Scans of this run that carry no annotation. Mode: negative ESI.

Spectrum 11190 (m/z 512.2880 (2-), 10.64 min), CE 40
267.2327,100;
152.9948,31;
512.2889,22;
757.3441,12;
78.9577,12;
268.2363,8;
218.1569,7;
603.3381,6;
218.7158,5;
218.7373,5;
218.1961,4

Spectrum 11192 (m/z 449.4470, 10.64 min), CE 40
281.2487,100;
282.2518,6

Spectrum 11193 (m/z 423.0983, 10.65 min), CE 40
255.2329,100;
78.9578,9;
167.0105,9;
110.9840,6

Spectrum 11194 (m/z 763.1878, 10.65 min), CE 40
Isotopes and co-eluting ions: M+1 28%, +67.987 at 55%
255.2329,100;
112.9845,64;
491.2385,49;
221.8287,31;
423.2525,28;
167.0110,23;
78.9579,21;
425.2134,11;
180.9730,10;
248.9622,10;
304.2975,9;
256.1832,9;
243.9967,9;
67.9450,8;
224.0170,8;
119.9366,8;
114.1288,8

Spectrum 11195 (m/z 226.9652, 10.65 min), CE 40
158.9776,100;
130.9824,78;
142.9917,21;
114.9873,16;
162.9980,12;
102.9874,12;
92.9944,10;
86.9929,10;
115.9461,7;
124.9067,7

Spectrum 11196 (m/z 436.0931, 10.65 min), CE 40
267.2330,100;
268.2364,66;
78.9578,14;
167.0105,12;
110.9840,9

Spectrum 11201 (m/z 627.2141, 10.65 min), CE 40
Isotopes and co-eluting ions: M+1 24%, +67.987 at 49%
255.2327,100;
423.2513,52;
491.2386,31;
112.9843,19;
167.0109,16;
78.9579,10;
110.9841,9;
424.2576,5;
256.2348,4

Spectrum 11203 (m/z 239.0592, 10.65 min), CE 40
223.0278,100;
102.9555,37;
74.9895,8;
91.0211,7

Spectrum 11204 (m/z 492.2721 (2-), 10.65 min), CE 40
256.2361,100;
424.2544,84;
295.2640,52;
267.2330,41;
255.2327,35;
227.2010,22;
78.9577,19;
167.0103,12;
152.9946,11;
110.9840,7;
423.2524,5;
196.0374,4

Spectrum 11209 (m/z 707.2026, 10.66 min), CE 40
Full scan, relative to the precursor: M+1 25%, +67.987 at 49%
267.2327,100;
503.2382,42;
112.9844,33;
218.1847,27;
435.2519,23;
167.0100,11;
110.9837,8;
335.2201,5;
267.2654,5;
78.9578,5

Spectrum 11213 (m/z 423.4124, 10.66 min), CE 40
255.2329,100;
78.9578,11;
167.0105,11;
110.9840,8;
256.2361,5

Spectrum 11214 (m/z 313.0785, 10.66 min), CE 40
91.0208,100;
74.9895,38;
93.0004,8;
272.9958,7;
152.9948,5

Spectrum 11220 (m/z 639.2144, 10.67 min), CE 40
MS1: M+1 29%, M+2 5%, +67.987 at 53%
267.2328,100;
435.2510,51;
503.2383,25;
112.9842,17;
167.0106,12;
78.9578,9;
110.9838,7

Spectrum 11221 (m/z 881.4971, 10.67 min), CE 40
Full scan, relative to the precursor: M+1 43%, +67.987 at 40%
267.2326,100;
255.2327,88;
435.2505,63;
423.2514,49;
218.8250,35;
78.9578,26;
110.9839,22;
218.8474,22;
881.4863,17;
218.8044,17;
167.0103,15;
575.1321,9;
190.9450,9;
112.9844,9;
532.6108,8;
366.3534,8;
78.0497,7;
256.2352,7

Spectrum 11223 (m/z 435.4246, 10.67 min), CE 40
267.2331,100;
167.0105,8;
78.9578,8;
110.9840,6;
268.2362,4

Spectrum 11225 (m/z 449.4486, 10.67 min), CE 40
281.2487,100;
282.2519,5

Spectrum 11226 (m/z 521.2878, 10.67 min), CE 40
112.9844,100;
248.9601,41;
180.9720,14;
316.9471,13;
293.2486,12;
521.2883,5

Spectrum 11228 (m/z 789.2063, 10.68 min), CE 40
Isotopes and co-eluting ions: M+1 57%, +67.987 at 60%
281.2486,100;
112.9843,61;
218.2029,55;
517.2532,43;
449.2689,18;
248.9604,7;
654.7380,7;
503.6794,6;
235.8940,6;
180.9713,6;
163.2020,5

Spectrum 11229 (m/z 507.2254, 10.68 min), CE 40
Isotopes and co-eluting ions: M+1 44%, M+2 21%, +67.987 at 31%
281.2485,100;
507.2222,42;
449.2664,20;
78.9575,16;
218.2077,15;
224.8512,11;
267.2317,10;
339.2043,9;
218.1683,8;
175.2149,5;
185.0201,5;
445.4952,5;
112.9841,5;
166.8178,4;
110.9835,4

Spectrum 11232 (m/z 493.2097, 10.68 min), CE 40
267.2325,100;
493.2093,41;
435.2501,34;
425.2554,25;
78.9579,25;
219.0111,21;
268.2350,20;
295.2638,15;
257.2389,15;
152.9950,14;
227.2004,14;
219.0357,13;
255.2328,13;
296.2676,13;
110.9836,10;
167.0101,9;
228.2036,8;
256.2361,6;
218.9878,5;
112.9837,4

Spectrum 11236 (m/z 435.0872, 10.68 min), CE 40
267.2330,100;
167.0103,7;
78.9578,6;
110.9840,5

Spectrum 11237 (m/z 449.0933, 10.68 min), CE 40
281.2485,100

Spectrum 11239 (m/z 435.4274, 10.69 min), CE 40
267.2331,100;
78.9578,8;
167.0104,7;
110.9840,6;
268.2361,5

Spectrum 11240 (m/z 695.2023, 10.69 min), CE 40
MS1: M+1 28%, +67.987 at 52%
255.2329,100;
112.9841,47;
491.2425,45;
423.2493,37;
78.9577,19;
167.0110,18;
224.8394,9;
555.3264,9;
652.4756,9;
224.8619,9;
596.8978,8;
211.7676,8;
627.7783,8

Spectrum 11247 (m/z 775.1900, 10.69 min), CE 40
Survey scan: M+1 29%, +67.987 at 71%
267.2329,100;
112.9843,59;
503.2395,46;
205.1591,37;
435.2546,24;
206.1621,14;
167.0105,10;
248.9580,9;
180.9722,8;
600.5464,7;
78.9579,6;
79.0222,6;
695.9702,6;
74.8860,5;
90.0339,5

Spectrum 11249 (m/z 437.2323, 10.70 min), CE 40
269.2394,100;
267.2328,54;
268.2362,47;
78.9578,14;
110.9840,11;
269.2155,7;
167.0107,6

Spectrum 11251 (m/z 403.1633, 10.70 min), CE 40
267.2328,100;
130.9428,25;
115.9193,22;
152.9947,14;
100.9323,10;
198.9314,10;
219.0069,6;
78.9576,6

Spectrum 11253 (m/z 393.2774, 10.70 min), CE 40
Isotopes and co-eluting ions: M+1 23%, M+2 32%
217.8691,100;
225.1859,88;
217.8955,41;
115.9189,16;
320.9210,14;
134.0551,12;
103.9838,12

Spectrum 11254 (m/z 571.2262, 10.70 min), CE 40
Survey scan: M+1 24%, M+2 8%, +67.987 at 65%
267.2327,100;
435.2510,55;
503.2389,26;
167.0106,8;
78.9578,7;
110.9839,6;
217.8701,5;
112.9843,4

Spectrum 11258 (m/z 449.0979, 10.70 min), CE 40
281.2486,100

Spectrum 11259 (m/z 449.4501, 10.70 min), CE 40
281.2486,100;
282.2514,6

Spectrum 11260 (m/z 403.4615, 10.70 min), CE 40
267.2332,100;
130.9431,28;
115.9193,21;
88.9915,12;
100.9031,12;
222.9761,11

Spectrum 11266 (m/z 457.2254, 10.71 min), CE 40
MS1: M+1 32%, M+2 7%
115.9196,100;
100.9323,20;
457.2255,15;
172.9537,11;
116.9273,7;
99.9244,6

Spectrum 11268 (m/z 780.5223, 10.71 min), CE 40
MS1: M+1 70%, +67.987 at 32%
283.2638,100;
99.9245,81;
780.5207,74;
217.9119,54;
116.9276,27;
115.9194,17;
157.9668,12;
112.9843,9;
217.9377,7;
309.9406,7;
690.7446,6;
313.1859,5;
581.0181,5;
59.0426,5;
71.0128,5;
116.9355,4

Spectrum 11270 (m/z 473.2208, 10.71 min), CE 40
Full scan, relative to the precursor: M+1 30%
99.9245,100;
116.9272,96;
205.1591,20;
115.9199,14;
117.9354,12;
457.2493,11;
441.2329,10;
218.7525,9;
283.2662,9;
102.0088,7;
357.8622,6;
94.9764,6;
82.9531,6

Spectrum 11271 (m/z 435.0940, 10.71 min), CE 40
267.2330,100;
78.9578,7;
167.0105,7;
110.9840,6

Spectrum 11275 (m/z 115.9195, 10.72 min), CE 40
115.9197,100;
99.9245,27;
100.9251,1

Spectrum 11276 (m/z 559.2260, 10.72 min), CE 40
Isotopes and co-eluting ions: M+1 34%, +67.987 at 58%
255.2325,100;
423.2516,60;
491.2365,21;
217.9074,18;
217.9458,17;
78.9576,13;
167.0101,10;
218.7545,8;
110.9841,8;
152.9950,7;
112.9839,6;
185.0221,6;
256.2372,5;
214.2656,4;
217.9766,4;
236.0980,4

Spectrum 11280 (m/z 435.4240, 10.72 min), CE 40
267.2331,100;
167.0105,7;
78.9578,7;
268.2359,6;
110.9840,5

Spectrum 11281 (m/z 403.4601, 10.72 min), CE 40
267.2322,100;
115.9192,47;
152.9944,33;
63.0912,24;
71.9438,22

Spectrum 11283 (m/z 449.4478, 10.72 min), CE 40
281.2486,100;
282.2516,7

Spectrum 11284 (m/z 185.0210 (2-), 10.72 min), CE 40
116.9273,100;
110.9840,12;
185.0215,7;
117.9274,6;
164.9956,6;
78.9578,4

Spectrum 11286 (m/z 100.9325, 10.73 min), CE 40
100.9323,100;
85.9994,1

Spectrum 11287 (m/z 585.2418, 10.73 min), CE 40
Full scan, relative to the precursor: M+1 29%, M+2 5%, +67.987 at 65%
281.2482,100;
449.2668,43;
517.2533,20

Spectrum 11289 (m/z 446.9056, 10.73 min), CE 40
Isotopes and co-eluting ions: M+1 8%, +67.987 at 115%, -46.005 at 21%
174.9551,100;
242.9433,48;
146.9602,45;
218.7442,7;
118.9648,6;
310.9310,4;
279.2327,4;
175.0010,4;
416.7720,4

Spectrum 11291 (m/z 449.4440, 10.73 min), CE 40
281.2487,100;
282.2516,7

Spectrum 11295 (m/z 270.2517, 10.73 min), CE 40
270.2516,100;
220.8483,5;
224.8469,4;
204.9883,4;
116.9272,3;
70.0518,3

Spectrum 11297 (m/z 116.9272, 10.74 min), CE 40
116.9277,100;
99.9246,19;
100.9247,6

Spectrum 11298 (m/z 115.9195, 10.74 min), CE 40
115.9197,100;
99.9246,27;
100.9248,1

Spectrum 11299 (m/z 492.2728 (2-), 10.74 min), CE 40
267.2329,100;
295.2636,69;
424.2530,67;
256.2362,61;
227.2009,53;
492.2765,36;
152.9952,28;
78.9578,27;
255.2328,18;
218.1514,14;
218.1781,11;
196.0373,8;
167.0107,7;
110.9841,5

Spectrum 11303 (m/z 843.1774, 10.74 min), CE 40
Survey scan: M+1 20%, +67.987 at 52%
267.2326,100;
112.9842,86;
503.2364,49;
248.9604,28;
435.2530,23;
78.9575,16;
180.9719,11;
167.0089,11;
593.2040,10;
446.9225,10;
358.3089,9;
612.5968,9;
356.9748,9;
95.0937,9;
378.9379,8

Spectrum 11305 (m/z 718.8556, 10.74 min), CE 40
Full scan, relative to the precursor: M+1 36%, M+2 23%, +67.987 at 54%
174.9550,100;
146.9600,40;
242.9429,28;
310.9314,27;
219.0293,24;
378.9220,21;
219.0065,21;
78.9575,9;
115.9291,7;
225.1760,7;
218.9421,6

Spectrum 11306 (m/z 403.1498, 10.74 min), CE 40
267.2322,100;
130.9428,47;
219.0234,38;
218.9814,31;
115.9196,28;
224.8609,27;
357.9967,20;
361.1999,19;
158.9816,17

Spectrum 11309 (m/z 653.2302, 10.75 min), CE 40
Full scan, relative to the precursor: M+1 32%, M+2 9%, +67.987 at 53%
281.2485,100;
449.2672,47;
517.2547,22;
112.9843,18;
110.9837,4

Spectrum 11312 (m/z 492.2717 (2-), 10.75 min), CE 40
267.2328,100;
295.2640,74;
256.2360,66;
424.2534,65;
227.2012,55;
492.2753,40;
152.9947,27;
78.9576,25;
255.2326,22;
217.8447,19;
217.8175,10;
167.0102,8;
196.0371,6;
110.9839,5;
267.2656,5;
303.4560,4

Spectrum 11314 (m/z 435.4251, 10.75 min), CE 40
267.2332,100;
78.9578,8;
167.0105,7;
110.9840,6;
268.2360,5

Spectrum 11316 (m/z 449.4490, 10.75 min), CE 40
281.2488,100;
282.2518,6

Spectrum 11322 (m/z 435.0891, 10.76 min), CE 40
267.2332,100;
78.9579,7;
167.0104,7;
110.9841,6

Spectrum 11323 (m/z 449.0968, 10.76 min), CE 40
281.2485,100

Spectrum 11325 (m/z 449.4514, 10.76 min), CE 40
281.2486,100;
282.2513,6

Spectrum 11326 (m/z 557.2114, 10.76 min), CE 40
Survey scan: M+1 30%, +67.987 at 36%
253.2170,100;
421.2346,49;
283.1111,37;
148.9559,32;
489.2263,25;
78.9578,24;
268.2366,18;
152.9952,18;
267.2348,14;
110.9744,12;
352.9200,12;
216.9433,9;
280.1747,8;
486.9103,8

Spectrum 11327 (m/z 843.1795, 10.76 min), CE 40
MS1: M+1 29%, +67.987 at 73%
267.2329,100;
112.9844,78;
218.7490,61;
503.2370,40;
248.9603,26;
435.2517,25;
180.9718,13;
167.0110,9;
715.3413,9;
78.9576,9;
387.4516,8;
591.7251,7;
593.2086,7;
301.9747,7;
639.2160,6;
86.0103,6;
148.8413,6;
290.2889,6;
76.0130,6;
157.1977,5

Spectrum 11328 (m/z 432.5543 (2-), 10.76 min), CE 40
110.9841,100;
218.7557,71;
78.9578,64;
218.7403,53;
265.2176,43;
515.6568,41;
198.5815,38;
533.0057,38;
218.7104,36;
102.4200,36;
410.7993,34;
167.0164,33;
125.5494,32;
224.8730,31;
159.6030,30

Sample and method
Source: Edwardsiella tarda
Acquired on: Agilent 6470A
Preparation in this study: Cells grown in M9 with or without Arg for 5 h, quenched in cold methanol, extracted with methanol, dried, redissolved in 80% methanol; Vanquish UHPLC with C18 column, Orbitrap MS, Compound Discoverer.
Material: Bacterial cells
Treatment: control (no arginine)
Medium: M9 minimal medium
Time: 5 h
Strain: ATCC 15947
Study: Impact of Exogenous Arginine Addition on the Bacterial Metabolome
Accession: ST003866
